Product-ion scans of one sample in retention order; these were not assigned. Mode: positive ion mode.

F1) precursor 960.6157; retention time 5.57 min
m/z (Th) | I(rel)
--- | ---
184.049 | 4.97
339.278 | 100.00
340.281 | 25.71
480.304 | 40.97
481.306 | 11.53
496.329 | 13.49
509.244 | 4.15
518.307 | 8.48
534.286 | 4.38
544.329 | 4.92
545.341 | 6.47

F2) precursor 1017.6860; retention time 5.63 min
m/z (Th) | I(rel)
--- | ---
158.846 | 10.77
184.051 | 50.44
185.065 | 10.91
339.278 | 18.43
462.301 | 17.11
480.294 | 21.53
481.302 | 16.52
485.257 | 10.62
496.334 | 100.00
497.340 | 31.86
498.336 | 19.62
502.289 | 17.70
518.316 | 12.54
522.352 | 44.70
523.346 | 43.51
544.330 | 29.79
545.336 | 16.22
1017.677 | 20.06

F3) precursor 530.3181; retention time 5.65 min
m/z (Th) | I(rel)
--- | ---
70.922 | 17.47
94.860 | 15.50
95.052 | 24.89
104.073 | 18.55
105.035 | 39.53
107.054 | 22.92
110.069 | 15.28
135.086 | 31.67
145.075 | 17.69
147.092 | 27.95
184.052 | 15.72
231.149 | 15.28
258.201 | 15.06
327.279 | 18.13
388.931 | 15.50
389.293 | 100.00
390.298 | 36.25
391.301 | 18.55

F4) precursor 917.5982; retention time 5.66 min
m/z (Th) | I(rel)
--- | ---
216.042 | 6.33
339.278 | 50.78
340.283 | 8.70
341.284 | 6.88
395.243 | 6.88
420.279 | 10.92
438.289 | 63.38
439.290 | 10.44
440.291 | 11.87
462.288 | 24.29
463.287 | 14.32
480.303 | 100.00
481.309 | 23.25
482.264 | 6.41
482.307 | 8.70
482.341 | 11.24
522.344 | 6.73
544.335 | 10.36

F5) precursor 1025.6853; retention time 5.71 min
m/z (Th) | I(rel)
--- | ---
104.072 | 16.03
184.050 | 8.62
339.274 | 12.23
485.258 | 19.84
502.314 | 11.02
503.343 | 8.32
504.339 | 11.32
519.333 | 7.42
521.329 | 6.81
522.351 | 20.04
523.356 | 12.52
536.369 | 7.21
544.333 | 100.00
545.334 | 28.25
546.269 | 20.54
728.495 | 7.82
756.540 | 6.81
1025.685 | 12.43

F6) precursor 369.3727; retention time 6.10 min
m/z (Th) | I(rel)
--- | ---
84.017 | 4.02
109.068 | 4.77
121.033 | 4.37
324.313 | 100.00
325.316 | 18.59
326.319 | 5.52
369.375 | 10.82

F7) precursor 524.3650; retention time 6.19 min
m/z (Th) | I(rel)
--- | ---
86.060 | 11.09
98.946 | 12.26
104.075 | 11.68
111.046 | 7.01
124.971 | 7.98
181.005 | 9.05
184.051 | 100.00
187.084 | 6.52
258.096 | 10.50
259.103 | 6.52
264.242 | 6.52
270.295 | 8.75
339.285 | 9.24
341.335 | 7.39
352.273 | 6.62
522.347 | 7.59
522.591 | 95.80
524.361 | 19.26

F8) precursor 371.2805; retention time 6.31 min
m/z (Th) | I(rel)
--- | ---
83.050 | 19.32
95.056 | 11.09
107.055 | 14.49
119.055 | 10.20
127.040 | 10.91
136.082 | 17.18
136.105 | 10.91
154.096 | 11.99
219.073 | 11.09
251.854 | 12.88
279.274 | 13.60
309.324 | 11.09
324.314 | 100.00
325.315 | 22.18
327.320 | 11.63
368.417 | 16.99
369.376 | 12.16
369.410 | 14.31

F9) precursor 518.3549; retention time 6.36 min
m/z (Th) | I(rel)
--- | ---
95.048 | 18.70
98.952 | 18.43
120.049 | 26.29
135.091 | 31.98
143.058 | 20.06
173.111 | 18.43
175.120 | 16.80
224.938 | 16.53
234.194 | 18.43
298.295 | 16.53
346.334 | 100.00
347.338 | 21.14
348.328 | 18.43
364.348 | 25.76
365.345 | 21.95
444.317 | 16.53
500.354 | 18.70
518.354 | 20.86

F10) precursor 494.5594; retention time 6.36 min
m/z (Th) | I(rel)
--- | ---
95.046 | 2.63
99.045 | 2.85
140.042 | 2.94
149.000 | 3.39
184.054 | 3.75
239.115 | 2.85
240.124 | 2.81
242.264 | 4.15
270.301 | 3.61
283.325 | 3.03
320.276 | 3.12
320.319 | 9.05
324.893 | 3.30
338.332 | 2.68
342.299 | 4.77
352.294 | 2.99
384.089 | 2.90
494.559 | 100.00

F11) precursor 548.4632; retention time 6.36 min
m/z (Th) | I(rel)
--- | ---
78.021 | 5.91
102.057 | 7.00
219.155 | 51.86
220.157 | 13.29
233.939 | 6.69
247.069 | 6.06
270.263 | 100.00
271.267 | 11.66
272.268 | 6.61
288.273 | 10.11
305.200 | 9.33
325.115 | 6.30
376.389 | 11.51
394.393 | 8.55
448.333 | 8.24
492.390 | 8.71
506.399 | 5.99
548.463 | 83.50

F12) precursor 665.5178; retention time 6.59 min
m/z (Th) | I(rel)
--- | ---
86.062 | 6.35
178.090 | 6.43
184.049 | 10.46
201.084 | 6.43
309.293 | 7.24
311.288 | 6.35
326.290 | 15.37
337.090 | 7.86
361.027 | 6.43
439.196 | 10.36
495.260 | 12.60
524.495 | 100.00
525.501 | 32.52
526.502 | 9.38
551.320 | 9.92
552.323 | 11.44
602.381 | 8.31
607.398 | 10.55

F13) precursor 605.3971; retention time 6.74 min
m/z (Th) | I(rel)
--- | ---
132.950 | 12.44
152.054 | 10.89
219.202 | 10.73
225.054 | 45.56
226.087 | 11.98
227.087 | 10.42
242.104 | 10.73
281.116 | 18.97
340.340 | 12.90
493.269 | 27.69
543.373 | 21.46
545.375 | 20.37
546.375 | 12.44
548.346 | 12.76
602.511 | 10.73
603.399 | 14.62
603.529 | 15.25
605.399 | 100.00

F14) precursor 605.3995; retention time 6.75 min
m/z (Th) | I(rel)
--- | ---
119.063 | 8.09
133.062 | 6.41
152.056 | 6.13
184.052 | 12.08
197.062 | 6.23
198.064 | 11.34
207.041 | 8.92
215.112 | 6.60
225.055 | 21.84
226.102 | 6.69
251.227 | 6.13
381.151 | 6.69
433.248 | 8.09
493.263 | 28.61
544.365 | 7.34
545.380 | 11.61
603.398 | 11.80
605.396 | 100.00

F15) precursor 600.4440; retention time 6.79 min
m/z (Th) | I(rel)
--- | ---
133.037 | 8.21
161.032 | 12.71
179.048 | 16.60
189.032 | 4.50
197.057 | 10.55
207.043 | 16.20
225.056 | 100.00
226.059 | 14.31
243.068 | 4.79
244.066 | 4.16
281.125 | 4.98
292.145 | 6.46
293.143 | 5.24
299.135 | 8.76

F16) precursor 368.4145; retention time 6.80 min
m/z (Th) | I(rel)
--- | ---
95.054 | 9.51
123.091 | 12.42
128.114 | 9.51
135.090 | 7.36
140.945 | 8.89
147.091 | 9.51
149.085 | 10.13
158.168 | 7.98
159.092 | 10.13
267.201 | 7.82
268.959 | 8.74
308.280 | 11.96
311.138 | 7.51
324.316 | 9.81
331.104 | 8.74
350.329 | 10.13
366.403 | 7.51
368.414 | 100.00

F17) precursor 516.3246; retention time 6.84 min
m/z (Th) | I(rel)
--- | ---
147.090 | 8.89
149.037 | 20.70
150.077 | 10.57
175.087 | 23.62
202.102 | 42.63
203.106 | 12.04
220.108 | 27.22
230.098 | 17.55
248.109 | 53.32
249.112 | 11.47
266.124 | 43.75
267.124 | 15.41
344.170 | 18.90
345.178 | 13.83
404.194 | 27.34
405.194 | 8.89
456.300 | 54.00
516.324 | 100.00

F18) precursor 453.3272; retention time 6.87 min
m/z (Th) | I(rel)
--- | ---
98.948 | 7.31
99.049 | 7.04
184.097 | 7.17
184.937 | 7.84
187.014 | 100.00
188.020 | 19.79
195.109 | 8.23
200.180 | 10.89
205.027 | 11.55
205.096 | 9.16
229.002 | 7.31
246.082 | 7.04
256.243 | 8.90
259.227 | 7.43
383.206 | 7.57
451.267 | 13.15
451.403 | 7.97
453.324 | 8.37

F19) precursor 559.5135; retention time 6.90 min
m/z (Th) | I(rel)
--- | ---
85.059 | 12.21
86.060 | 11.67
104.072 | 12.39
109.034 | 11.13
172.066 | 11.31
177.092 | 12.03
187.049 | 12.57
210.109 | 12.74
221.059 | 17.96
267.155 | 11.67
293.157 | 12.39
294.141 | 11.49
301.198 | 15.44
333.183 | 13.46
445.001 | 11.85
450.238 | 13.11
499.305 | 12.03
559.512 | 100.00

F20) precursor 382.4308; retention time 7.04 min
m/z (Th) | I(rel)
--- | ---
95.050 | 4.84
107.049 | 5.42
109.067 | 16.43
121.072 | 5.34
127.119 | 3.67
158.165 | 5.26
226.222 | 4.75
248.788 | 4.92
256.234 | 4.34
274.800 | 4.00
294.271 | 4.50
298.333 | 3.84
298.694 | 4.25
307.136 | 5.76
321.177 | 4.75
324.318 | 7.59
362.180 | 4.09
382.431 | 100.00

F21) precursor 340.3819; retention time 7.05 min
m/z (Th) | I(rel)
--- | ---
76.934 | 6.20
79.013 | 8.18
108.047 | 5.45
133.164 | 7.06
142.137 | 7.43
173.080 | 7.19
178.141 | 5.70
245.908 | 5.58
257.103 | 6.82
279.085 | 6.07
281.128 | 5.82
282.122 | 7.68
296.136 | 6.07
296.328 | 5.70
306.301 | 5.82
338.104 | 5.58
338.331 | 6.69
340.383 | 100.00

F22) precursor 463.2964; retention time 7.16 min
m/z (Th) | I(rel)
--- | ---
126.072 | 12.36
127.042 | 16.16
133.060 | 11.98
141.027 | 24.15
142.030 | 11.60
181.027 | 24.72
183.052 | 11.03
189.102 | 14.26
207.787 | 10.64
231.092 | 13.12
239.181 | 11.98
277.208 | 12.55
295.097 | 11.41
351.167 | 30.81
351.217 | 10.83
388.321 | 12.36
461.482 | 10.83
463.298 | 100.00

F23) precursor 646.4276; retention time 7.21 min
m/z (Th) | I(rel)
--- | ---
205.063 | 20.03
218.135 | 18.86
223.078 | 23.06
234.130 | 30.81
241.091 | 21.89
252.254 | 18.35
253.054 | 42.75
254.059 | 28.96
262.133 | 19.86
264.255 | 25.76
280.138 | 22.56
283.104 | 20.87
320.141 | 17.50
585.386 | 22.73
586.396 | 20.70
587.404 | 18.86
644.410 | 71.53
646.425 | 100.00

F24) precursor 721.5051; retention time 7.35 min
m/z (Th) | I(rel)
--- | ---
119.050 | 6.95
163.986 | 12.93
184.051 | 100.00
337.092 | 9.42
343.187 | 9.74
361.263 | 13.40
495.264 | 11.25
551.323 | 25.93
552.330 | 10.61
585.506 | 7.10
607.391 | 22.42
608.396 | 11.10
609.396 | 7.03
663.451 | 25.61
664.452 | 9.81
679.469 | 9.42
683.229 | 36.23
685.434 | 16.13

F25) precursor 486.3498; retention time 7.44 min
m/z (Th) | I(rel)
--- | ---
69.072 | 5.27
116.036 | 5.10
149.096 | 5.52
150.031 | 5.94
166.093 | 6.10
167.047 | 8.36
190.925 | 5.18
223.094 | 6.69
244.078 | 8.53
255.725 | 5.69
262.089 | 14.88
266.171 | 5.85
361.178 | 13.46
374.218 | 75.73
375.222 | 19.81
376.221 | 5.10
483.527 | 6.02
486.351 | 100.00

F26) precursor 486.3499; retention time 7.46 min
m/z (Th) | I(rel)
--- | ---
92.065 | 7.50
117.060 | 7.74
150.072 | 8.83
159.089 | 7.62
177.086 | 7.01
251.101 | 7.74
255.264 | 7.62
265.042 | 10.28
283.050 | 7.14
305.123 | 10.03
321.112 | 20.43
322.104 | 8.22
361.181 | 14.87
373.984 | 7.37
374.221 | 28.30
375.218 | 11.24
484.480 | 7.37
486.351 | 100.00

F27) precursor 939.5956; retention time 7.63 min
m/z (Th) | I(rel)
--- | ---
415.166 | 11.79
471.234 | 30.37
473.249 | 7.07
527.294 | 13.78
528.295 | 19.86
564.231 | 11.69
582.232 | 10.16
603.513 | 9.61
620.286 | 12.33
694.361 | 12.06
732.423 | 7.98
749.425 | 7.43
750.424 | 7.43
791.588 | 8.16
794.603 | 7.43
809.586 | 7.62
937.630 | 9.88
939.594 | 100.00

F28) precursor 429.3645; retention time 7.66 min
m/z (Th) | I(rel)
--- | ---
87.960 | 12.99
109.067 | 23.10
123.054 | 15.26
134.041 | 15.05
137.071 | 27.42
149.067 | 25.78
158.941 | 13.82
160.091 | 13.61
165.068 | 100.00
166.074 | 21.24
176.066 | 12.99
188.995 | 12.99
191.082 | 14.03
192.105 | 14.64
203.124 | 13.82
205.101 | 15.47
219.123 | 22.89
243.156 | 13.61

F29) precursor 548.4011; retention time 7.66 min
m/z (Th) | I(rel)
--- | ---
111.082 | 11.36
131.904 | 12.40
135.991 | 12.60
154.980 | 22.73
199.129 | 18.59
214.058 | 13.01
259.807 | 11.78
284.792 | 15.49
349.304 | 13.22
376.381 | 100.00
377.387 | 15.09
377.463 | 12.60
378.387 | 14.26
378.397 | 13.43
394.395 | 47.51
432.265 | 12.40
528.470 | 11.78
548.401 | 13.01

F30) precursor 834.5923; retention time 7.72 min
m/z (Th) | I(rel)
--- | ---
86.058 | 11.18
146.954 | 35.72
184.048 | 100.00
236.231 | 8.58
361.258 | 10.53
386.266 | 9.77
492.473 | 12.05
494.493 | 10.75
494.547 | 11.18
649.518 | 13.13
650.511 | 13.57
651.526 | 25.29
773.509 | 11.08
774.513 | 9.01
775.514 | 17.04
776.514 | 15.53
832.575 | 21.28
834.591 | 40.60

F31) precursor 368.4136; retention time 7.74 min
m/z (Th) | I(rel)
--- | ---
85.057 | 7.71
124.058 | 9.34
133.058 | 7.27
147.091 | 7.12
161.107 | 8.31
172.987 | 10.24
186.106 | 9.50
187.127 | 8.61
207.105 | 6.38
241.961 | 9.64
268.241 | 8.61
306.129 | 6.98
321.191 | 6.68
324.308 | 6.82
324.355 | 6.38
333.168 | 8.31
334.000 | 9.05
368.413 | 100.00

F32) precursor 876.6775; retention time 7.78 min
m/z (Th) | I(rel)
--- | ---
84.103 | 9.50
110.921 | 9.64
146.953 | 10.42
184.050 | 100.00
184.091 | 9.38
233.212 | 10.55
285.238 | 10.16
337.088 | 10.68
366.129 | 10.16
516.509 | 11.72
517.495 | 9.77
534.522 | 30.74
535.522 | 14.32
604.544 | 11.33
808.561 | 13.15
808.601 | 14.84
817.628 | 9.64
874.664 | 11.59

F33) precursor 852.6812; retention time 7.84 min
m/z (Th) | I(rel)
--- | ---
104.071 | 10.47
117.892 | 5.62
138.173 | 5.62
145.996 | 4.93
156.967 | 5.28
162.024 | 4.93
183.124 | 7.15
184.049 | 100.00
185.053 | 10.30
204.085 | 5.28
700.232 | 5.11
768.577 | 5.11
807.995 | 8.42
809.011 | 5.45
848.645 | 7.57
849.638 | 6.73
849.693 | 5.28
850.669 | 6.56

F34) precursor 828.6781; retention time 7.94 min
m/z (Th) | I(rel)
--- | ---
78.046 | 9.18
80.911 | 9.18
136.045 | 8.32
157.024 | 9.18
184.050 | 100.00
185.050 | 22.09
185.104 | 9.61
215.127 | 8.32
257.144 | 10.76
258.124 | 8.32
267.096 | 8.47
370.256 | 9.33
528.319 | 9.33
532.917 | 8.32
574.272 | 8.32
606.354 | 8.18
723.066 | 8.75
739.667 | 8.47

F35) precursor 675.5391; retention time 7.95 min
m/z (Th) | I(rel)
--- | ---
78.904 | 8.05
87.004 | 8.05
104.076 | 8.32
110.032 | 9.14
120.049 | 14.60
124.971 | 17.19
136.049 | 9.28
184.050 | 100.00
201.078 | 8.05
240.112 | 10.37
281.988 | 8.05
399.275 | 8.32
425.804 | 8.18
473.308 | 9.14
496.835 | 8.18
500.196 | 8.18
569.100 | 8.18
633.981 | 9.41

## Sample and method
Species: Homo sapiens
Instrument: maXis
Preparation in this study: Sputum thawed, extracted with ethyl acetate/methanol or ethanol, diluted in methanol with ampicillin standard; UPLC Kinetex C18 column, 0.1% formic acid water/acetonitrile gradient, Bruker maXis impact qTOF.
Method: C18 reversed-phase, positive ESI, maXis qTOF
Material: sputum
Project: Cross Sectional CF Sputum Samples
Tags: cystic fibrosis, sputum
